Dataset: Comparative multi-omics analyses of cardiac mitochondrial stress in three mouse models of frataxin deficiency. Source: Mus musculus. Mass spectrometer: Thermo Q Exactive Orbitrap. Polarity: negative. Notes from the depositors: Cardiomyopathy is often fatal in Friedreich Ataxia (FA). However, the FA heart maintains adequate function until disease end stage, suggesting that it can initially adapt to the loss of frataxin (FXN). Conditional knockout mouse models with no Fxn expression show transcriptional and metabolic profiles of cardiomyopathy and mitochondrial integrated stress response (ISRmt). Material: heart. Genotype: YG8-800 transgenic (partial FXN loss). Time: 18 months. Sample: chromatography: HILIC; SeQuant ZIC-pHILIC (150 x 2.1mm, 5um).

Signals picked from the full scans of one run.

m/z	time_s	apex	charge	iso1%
166.018	898	2.2e4	-	-
238.108	898	2.1e4	-	-
182.009	898	2.0e4	-	-
290.945	899	6.6e4	-	-
450.948	899	6.1e4	-	-
184.954	899	5.7e4	-	-
312.955	899	5.1e4	-	-
232.988	899	4.4e4	-	-
406.992	899	3.3e4	-	-
446.962	899	2.5e4	-	-
105.038	899	2.2e4	-	-
250.986	899	2.2e4	-	-
166.993	899	2.1e4	-	-
213.002	900	2.5e5	1	8
405.028	900	2.4e5	1	14
217.016	900	8.4e4	-	-
273.022	900	8.1e4	-	-
332.960	900	7.4e4	-	-
168.999	900	6.4e4	-	-
427.010	900	5.0e4	-	-
408.955	900	3.7e4	-	-
391.032	900	2.7e4	-	-
357.001	900	2.3e4	-	-
332.949	900	2.2e4	-	-
293.997	901	2.1e5	-	-
273.010	901	1.9e5	1	18
310.978	901	1.8e5	1	9
552.998	901	1.0e5	-	-
371.974	901	9.4e4	-	-
295.004	901	9.1e4	-	-
481.977	901	3.6e4	-	-
407.004	901	3.0e4	-	-
429.050	901	2.9e4	-	-
524.988	901	2.8e4	-	-
185.118	901	2.7e4	-	-
428.986	901	2.7e4	-	-
330.953	901	2.3e4	-	-
296.982	901	2.2e4	-	-
426.997	901	2.0e4	-	-
191.090	903	1.4e5	-	-
117.056	903	7.4e4	-	-
310.966	903	7.2e4	-	-
458.948	903	5.2e4	-	-
574.979	903	2.8e4	-	-
430.937	903	2.4e4	-	-
354.942	903	2.1e4	-	-
85.029	904	2.5e5	-	-
190.947	904	8.9e4	-	-
296.997	904	2.6e4	-	-
334.936	904	2.1e4	-	-
700.966	904	2.0e4	-	-
485.198	905	3.7e4	-	-
220.082	905	3.4e4	-	-
406.953	905	2.3e4	-	-
88.040	907	2.6e5	-	-
360.971	907	1.6e5	-	-
442.974	907	2.7e4	-	-
157.062	907	2.0e4	-	-
249.061	907	2.0e4	-	-
149.024	908	3.8e4	-	-
114.936	909	7.7e4	-	-
125.044	909	2.9e4	-	-
336.887	909	2.3e4	-	-
191.087	911	7.7e4	-	-
480.930	911	2.9e4	-	-
191.050	911	2.4e4	-	-
187.025	911	2.2e4	-	-
323.146	913	6.5e4	-	-
154.051	913	5.5e4	-	-
177.032	913	3.5e4	-	-
111.028	913	2.0e4	-	-
304.061	915	1.5e5	-	-
125.024	915	6.2e4	-	-
153.067	915	2.0e4	-	-
205.035	916	1.3e5	-	-
177.019	916	2.6e4	-	-
191.011	917	2.1e5	-	-
175.025	917	6.7e4	-	-
121.031	918	6.8e4	-	-
157.014	918	2.2e4	-	-
227.101	920	1.8e5	-	-
146.095	920	3.5e4	-	-
138.031	920	3.2e4	-	-
243.075	920	3.1e4	-	-
287.110	920	2.3e4	-	-
254.913	920	2.2e4	-	-
265.057	921	1.6e5	-	-
313.186	921	6.5e4	-	-
347.060	921	5.4e4	-	-
241.086	921	4.3e4	-	-
165.040	921	3.9e4	-	-
433.144	921	2.0e4	-	-
319.063	922	4.7e4	-	-
203.057	922	4.5e4	-	-
309.104	922	4.1e4	-	-
385.016	922	3.5e4	-	-
185.090	922	2.5e4	-	-
457.020	922	2.3e4	-	-
444.069	924	6.3e4	-	-
209.030	924	5.6e4	-	-
112.015	924	4.4e4	-	-
119.039	924	3.6e4	-	-
145.103	924	2.5e4	-	-
466.051	925	2.6e4	-	-
228.104	925	2.1e4	-	-
230.530	926	2.8e5	2	17
462.067	926	2.3e5	1	16
127.004	926	7.5e4	-	-
185.045	926	2.0e4	-	-
484.048	928	6.6e4	-	-
119.030	929	3.0e4	-	-
410.880	930	2.0e4	-	-
91.029	932	2.0e4	-	-
464.098	933	6.4e4	1	19
154.966	934	1.3e5	-	-
216.981	934	4.2e4	-	-
174.947	937	1.5e5	-	-
191.012	937	1.2e5	-	-
386.033	937	2.3e4	-	-
116.983	938	2.7e5	-	-
152.035	941	7.0e4	-	-
159.102	941	2.3e4	-	-
163.004	942	2.1e4	-	-
271.105	944	3.2e4	-	-
76.012	944	2.3e4	-	-
271.081	945	1.0e5	-	-
256.111	945	2.8e4	-	-
375.066	947	4.0e4	-	-
231.063	947	3.4e4	-	-
209.081	947	2.9e4	-	-
131.082	949	1.9e5	-	-
337.111	949	6.7e4	-	-
210.931	949	5.0e4	-	-
347.216	949	3.8e4	-	-
485.026	949	2.5e4	-	-
156.078	949	2.3e4	-	-
160.893	949	2.0e4	-	-
258.082	949	2.0e4	-	-
240.871	950	9.6e4	-	-
293.063	950	9.3e4	-	-
238.870	950	7.5e4	-	-
237.871	950	6.5e4	-	-
234.872	950	5.7e4	-	-
195.086	950	2.7e4	-	-
166.014	950	2.4e4	-	-
419.114	950	2.1e4	-	-
164.035	951	6.6e4	-	-
150.019	951	5.6e4	-	-
369.198	951	4.6e4	-	-
242.873	951	4.3e4	-	-
174.102	951	4.2e4	-	-
236.870	951	3.6e4	-	-
239.871	951	3.6e4	-	-
162.893	951	3.0e4	-	-
277.089	951	3.0e4	-	-
192.030	951	2.2e4	-	-
391.040	951	2.1e4	-	-
313.931	951	2.0e4	-	-
208.934	953	1.3e5	-	-
189.030	954	2.3e4	-	-
289.010	959	4.3e4	-	-
408.889	959	4.2e4	-	-
579.027	961	1.4e5	1	14
521.983	961	3.4e4	-	-
601.009	962	3.0e4	-	-
218.031	962	2.7e4	-	-
293.176	963	2.0e4	-	-
170.997	965	5.8e4	-	-
371.974	965	2.4e4	-	-
150.001	967	3.0e4	-	-
252.924	969	3.7e4	-	-
204.034	969	2.9e4	-	-
248.023	970	6.4e4	-	-
187.120	970	2.3e4	-	-
254.884	970	2.1e4	-	-
407.902	972	3.2e4	-	-
312.903	972	2.2e4	-	-
298.931	973	3.3e4	-	-
430.873	976	3.8e4	-	-
272.894	977	2.8e4	-	-
145.062	978	1.1e5	-	-
132.030	978	8.7e4	-	-
297.972	978	6.8e4	-	-
126.003	978	6.2e4	-	-
206.010	978	5.0e4	-	-
328.925	980	1.6e5	-	-
150.001	980	3.0e4	-	-
352.105	981	4.2e4	-	-
200.961	981	2.5e4	-	-
196.895	982	5.5e4	-	-
219.175	982	2.3e4	-	-
406.902	985	1.3e5	-	-
171.030	985	9.1e4	-	-
150.001	986	3.0e4	-	-
122.025	988	2.3e5	-	-
488.905	988	2.6e4	-	-
194.046	988	2.1e4	-	-
119.030	989	3.0e4	-	-
512.876	989	2.1e4	-	-
330.922	989	2.0e4	-	-
